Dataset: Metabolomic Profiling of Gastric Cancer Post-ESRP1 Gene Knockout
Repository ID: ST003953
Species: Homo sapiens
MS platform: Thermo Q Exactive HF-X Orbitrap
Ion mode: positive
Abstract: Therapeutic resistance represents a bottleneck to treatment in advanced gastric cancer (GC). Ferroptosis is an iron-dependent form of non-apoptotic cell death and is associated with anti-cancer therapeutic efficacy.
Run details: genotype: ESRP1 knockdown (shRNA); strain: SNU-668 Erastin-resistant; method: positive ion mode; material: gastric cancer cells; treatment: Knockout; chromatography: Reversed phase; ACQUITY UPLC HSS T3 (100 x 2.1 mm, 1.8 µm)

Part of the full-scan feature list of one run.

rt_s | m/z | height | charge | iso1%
80 | 184.6181 | 9.4e5 | - | -
80 | 327.1654 | 9.4e5 | - | -
80 | 340.1974 | 9.3e5 | - | -
80 | 201.1232 | 9.1e5 | - | -
80 | 209.1262 | 8.6e5 | - | -
80 | 457.2035 | 7.8e5 | - | -
80 | 112.0507 | 7.8e5 | - | -
81 | 559.1502 | 7.4e6 | 1 | 22
81 | 103.1120 | 6.2e6 | - | -
81 | 310.1754 | 6.2e6 | 1 | 15
81 | 575.1240 | 4.4e6 | 1 | 17
81 | 334.1604 | 1.6e6 | - | -
81 | 384.1866 | 1.4e6 | - | -
81 | 173.0782 | 1.2e6 | - | -
81 | 304.1497 | 1.1e6 | - | -
81 | 314.1705 | 1.1e6 | - | -
81 | 214.6342 | 1.1e6 | - | -
81 | 333.1761 | 1.1e6 | - | -
81 | 306.1656 | 9.8e5 | - | -
81 | 370.0517 | 9.2e5 | - | -
81 | 286.1757 | 8.5e5 | - | -
81 | 220.0635 | 8.3e5 | - | -
81 | 386.0463 | 7.8e5 | - | -
81 | 82.0656 | 9.2e6 | - | -
81 | 144.0655 | 9.2e5 | - | -
81 | 202.1184 | 8.0e5 | - | -
82 | 118.0864 | 7.4e6 | - | -
82 | 88.0761 | 6.4e6 | 1 | 7
82 | 464.0804 | 1.8e6 | - | -
84 | 122.0271 | 9.1e5 | - | -
84 | 128.0193 | 9.5e6 | - | -
84 | 103.1120 | 9.3e6 | - | -
84 | 147.0501 | 4.6e6 | - | -
85 | 253.1178 | 1.6e6 | - | -
85 | 82.0656 | 9.7e6 | - | -
86 | 114.0735 | 6.2e6 | - | -
87 | 83.0860 | 3.6e6 | - | -
87 | 105.0035 | 5.6e6 | - | -
87 | 164.0738 | 2.8e6 | - | -
87 | 401.2135 | 7.7e5 | - | -
88 | 217.1542 | 2.4e6 | 1 | 11
88 | 110.0089 | 4.6e6 | - | -
90 | 82.0656 | 9.1e6 | - | -
90 | 81.0703 | 2.4e6 | - | -
90 | 111.1170 | 2.2e6 | - | -
90 | 128.0193 | 1.1e7 | - | -
90 | 103.1120 | 9.4e6 | - | -
90 | 88.0761 | 6.5e6 | - | -
90 | 103.0545 | 5.6e6 | - | -
90 | 93.0702 | 1.1e6 | - | -
91 | 91.0577 | 7.6e6 | - | -
91 | 122.1257 | 2.3e6 | - | -
91 | 294.1440 | 9.1e5 | - | -
92 | 107.0795 | 2.5e6 | - | -
92 | 480.2556 | 1.3e6 | 1 | 28
92 | 84.0669 | 9.0e5 | - | -
92 | 114.0735 | 7.1e6 | - | -
92 | 79.0547 | 8.5e5 | - | -
93 | 153.0405 | 5.1e6 | - | -
93 | 132.0767 | 3.6e6 | - | -
93 | 90.0553 | 3.3e6 | - | -
93 | 285.0823 | 2.1e6 | - | -
93 | 98.0682 | 9.2e5 | - | -
94 | 119.0856 | 3.7e6 | - | -
94 | 130.0498 | 2.7e6 | - | -
94 | 127.1118 | 1.6e6 | - | -
94 | 307.0641 | 1.5e6 | - | -
95 | 82.0656 | 1.0e7 | - | -
95 | 73.0653 | 3.3e6 | - | -
95 | 323.0381 | 2.1e6 | - | -
95 | 171.1084 | 1.8e6 | - | -
95 | 85.1016 | 1.4e6 | - | -
95 | 267.1333 | 9.1e5 | - | -
95 | 84.0781 | 8.4e5 | - | -
95 | 79.0758 | 2.1e6 | - | -
95 | 105.0669 | 1.3e6 | - | -
96 | 135.0741 | 2.3e6 | - | -
96 | 99.0743 | 7.9e5 | - | -
96 | 271.0741 | 2.6e6 | - | -
97 | 106.0733 | 1.1e7 | - | -
97 | 297.1075 | 2.2e6 | 1 | 16
97 | 103.1120 | 8.5e6 | - | -
97 | 108.0829 | 1.9e6 | - | -
97 | 172.1142 | 1.8e6 | - | -
97 | 99.0807 | 1.3e6 | - | -
97 | 98.1016 | 8.6e5 | - | -
98 | 128.0196 | 1.2e7 | - | -
98 | 73.0473 | 5.1e6 | - | -
98 | 163.0751 | 2.7e6 | - | -
98 | 94.0734 | 1.5e6 | - | -
98 | 118.9427 | 8.2e5 | - | -
98 | 95.0494 | 9.3e6 | 1 | 9
98 | 114.0735 | 7.9e6 | - | -
98 | 193.0994 | 5.9e6 | 1 | 10
98 | 112.0807 | 4.4e6 | - | -
98 | 135.0741 | 4.0e6 | - | -
98 | 209.0732 | 2.7e6 | - | -
98 | 239.0921 | 1.5e6 | - | -
98 | 153.0847 | 1.3e6 | - | -
99 | 105.0035 | 7.3e6 | - | -
